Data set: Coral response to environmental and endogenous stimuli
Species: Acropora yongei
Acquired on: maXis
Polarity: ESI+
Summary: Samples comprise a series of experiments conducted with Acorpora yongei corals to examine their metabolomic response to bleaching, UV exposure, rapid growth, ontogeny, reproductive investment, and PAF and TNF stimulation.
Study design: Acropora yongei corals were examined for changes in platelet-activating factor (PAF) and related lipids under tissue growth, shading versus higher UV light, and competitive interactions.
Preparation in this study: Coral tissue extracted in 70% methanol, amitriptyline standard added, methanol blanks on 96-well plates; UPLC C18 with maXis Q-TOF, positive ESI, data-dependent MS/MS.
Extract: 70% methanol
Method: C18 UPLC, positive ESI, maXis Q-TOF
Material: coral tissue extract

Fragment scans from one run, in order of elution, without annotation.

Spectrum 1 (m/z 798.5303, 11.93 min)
<pre>
686.4368 25
685.4282 18
527.8821 7
420.8951 9
362.9249 12
328.0046 8
265.9583 8
226.9498 16
137.1124 24
136.1125 100
</pre>

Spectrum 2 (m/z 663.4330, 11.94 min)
<pre>
609.3919 18
608.4342 21
608.3886 47
607.3902 100
552.3300 37
551.3214 95
496.2721 20
495.2650 68
226.9495 22
158.9610 24
</pre>

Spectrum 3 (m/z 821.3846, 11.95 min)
<pre>
703.4319 13
687.4404 14
686.4334 60
685.4305 100
669.3508 12
472.8933 16
336.9318 9
226.9516 16
200.9500 10
158.9670 15
</pre>

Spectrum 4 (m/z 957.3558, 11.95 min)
<pre>
686.4499 12
685.4323 20
498.9032 10
362.9221 17
294.9380 27
294.1992 10
293.1362 14
227.9578 14
226.9502 100
158.9659 13
</pre>

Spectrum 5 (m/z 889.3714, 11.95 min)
<pre>
686.4257 13
685.4315 31
676.8789 13
545.1210 13
362.9367 23
231.0040 12
228.1184 15
226.9509 100
226.1149 15
158.9632 43
</pre>

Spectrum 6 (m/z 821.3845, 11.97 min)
<pre>
687.4321 24
686.4404 72
685.4338 100
497.1283 17
460.9211 17
411.8625 17
226.9529 29
164.1425 18
161.1083 17
158.0913 17
</pre>

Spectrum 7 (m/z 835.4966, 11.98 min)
<pre>
566.8862 14
498.8959 38
431.9134 15
430.9138 98
362.9258 100
294.9368 35
226.9526 45
175.0378 14
174.0835 17
173.0788 69
</pre>

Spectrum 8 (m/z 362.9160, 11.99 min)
<pre>
292.0900 13
275.1957 13
254.2529 14
240.0595 13
233.1957 15
230.0601 15
226.9553 15
179.1481 21
158.9641 100
124.0856 14
</pre>

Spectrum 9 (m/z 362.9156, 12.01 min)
<pre>
347.0308 16
232.0630 16
230.0661 16
226.9563 22
223.0970 17
193.0843 16
176.1053 15
158.9661 100
123.0797 16
93.0717 19
</pre>

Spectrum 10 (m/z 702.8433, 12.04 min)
<pre>
641.3732 3
497.1950 3
430.9641 20
363.9806 6
362.9660 22
294.9700 16
244.9824 4
228.9810 5
226.9769 100
158.9811 22
</pre>

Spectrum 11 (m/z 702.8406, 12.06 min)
<pre>
644.6415 3
431.9679 3
430.9598 11
363.9675 6
362.9684 24
294.9706 12
268.9739 3
230.9523 4
226.9772 100
158.9825 11
</pre>

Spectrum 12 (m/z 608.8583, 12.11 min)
<pre>
583.7198 14
362.9310 19
336.9244 23
326.8607 21
294.9349 22
265.9646 22
226.9583 26
200.9540 100
158.9684 22
145.9613 16
</pre>

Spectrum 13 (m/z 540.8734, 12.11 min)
<pre>
313.2113 11
270.9840 14
226.9574 14
221.1129 12
200.9538 100
197.9735 18
174.9585 10
158.9639 13
135.0035 23
129.9897 18
</pre>

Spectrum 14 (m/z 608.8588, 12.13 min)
<pre>
472.8920 18
404.9257 53
362.9323 31
352.8895 25
336.9324 100
226.9516 33
201.9693 17
200.9518 97
184.0386 18
158.9682 18
</pre>

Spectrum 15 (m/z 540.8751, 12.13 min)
<pre>
336.9276 29
283.3002 17
226.9547 22
201.9636 18
200.9538 100
197.9702 17
158.9652 42
135.0008 27
132.9924 15
129.9889 19
</pre>

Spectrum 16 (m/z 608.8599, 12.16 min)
<pre>
409.1468 16
362.9307 27
336.9206 43
270.9710 24
259.0471 14
226.9512 28
200.9533 100
197.9751 23
135.0031 16
129.9910 15
</pre>

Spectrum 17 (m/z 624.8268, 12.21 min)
<pre>
503.8978 16
407.2502 16
354.1017 18
352.9016 15
336.9230 15
226.9524 100
218.9174 15
216.9239 47
200.9531 41
135.0266 17
</pre>

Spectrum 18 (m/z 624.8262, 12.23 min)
<pre>
621.5737 19
336.9292 35
287.9768 20
284.9107 19
263.1332 20
227.9628 19
226.9535 100
218.9195 31
216.9265 45
158.9651 40
</pre>

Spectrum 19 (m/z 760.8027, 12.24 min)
<pre>
420.9118 17
362.9389 16
354.8942 14
352.9019 14
336.9285 16
265.9742 19
226.9542 100
216.9283 23
175.1347 15
158.9668 20
</pre>

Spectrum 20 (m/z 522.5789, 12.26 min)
<pre>
520.6024 67
519.8407 79
344.8653 60
298.9298 62
289.1767 64
252.9797 65
200.9559 100
159.9629 60
158.9649 67
135.0079 59
</pre>

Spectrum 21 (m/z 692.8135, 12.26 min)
<pre>
420.8895 19
362.9289 16
353.0627 19
352.8983 26
336.9258 24
265.9718 18
226.9550 100
216.9265 38
200.9587 23
158.9661 23
</pre>

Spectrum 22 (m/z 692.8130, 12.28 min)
<pre>
540.8886 17
425.1651 16
367.2299 15
352.9027 28
336.9241 13
311.2956 13
227.9519 14
226.9516 100
216.9179 21
158.9676 25
</pre>

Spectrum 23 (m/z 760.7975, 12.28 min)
<pre>
487.0167 20
420.8867 26
404.9255 32
354.9084 31
352.8959 21
336.9276 21
294.9354 21
285.1310 20
226.9529 100
158.9647 43
</pre>

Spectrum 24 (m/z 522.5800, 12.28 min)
<pre>
520.5698 79
455.3048 82
430.9088 82
310.8744 88
303.2269 79
302.9843 100
294.9427 78
277.1526 76
250.8836 90
135.0031 68
</pre>

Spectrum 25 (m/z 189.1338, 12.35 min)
<pre>
172.1141 18
160.1381 13
158.0996 14
150.1275 13
149.1221 50
148.1120 37
145.0768 13
134.0976 100
117.0580 16
101.9634 16
</pre>

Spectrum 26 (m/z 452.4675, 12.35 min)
<pre>
386.1788 96
385.1939 94
361.2102 76
326.9049 76
325.1944 74
315.1844 84
226.9502 65
200.1963 86
158.9626 94
90.9763 100
</pre>

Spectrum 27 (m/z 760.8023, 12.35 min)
<pre>
540.8840 28
430.9144 20
420.8898 29
354.9013 21
352.9038 28
284.9128 24
226.9529 100
216.9230 24
201.9601 17
158.9680 30
</pre>

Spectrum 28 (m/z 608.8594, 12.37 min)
<pre>
418.8530 12
336.9352 13
267.0584 12
235.1289 12
226.9945 13
226.9510 15
201.9528 22
200.9522 100
158.9647 14
135.0026 13
</pre>

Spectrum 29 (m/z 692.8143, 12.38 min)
<pre>
540.8836 20
514.8850 18
420.8857 17
362.9294 40
356.0695 18
352.8993 40
226.9521 100
216.9229 51
200.9552 19
158.9654 19
</pre>

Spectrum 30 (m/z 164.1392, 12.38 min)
<pre>
149.1205 30
148.1137 27
136.1081 30
135.1048 100
134.0966 69
121.0912 20
120.0811 23
107.0767 9
106.0635 12
95.0687 9
</pre>
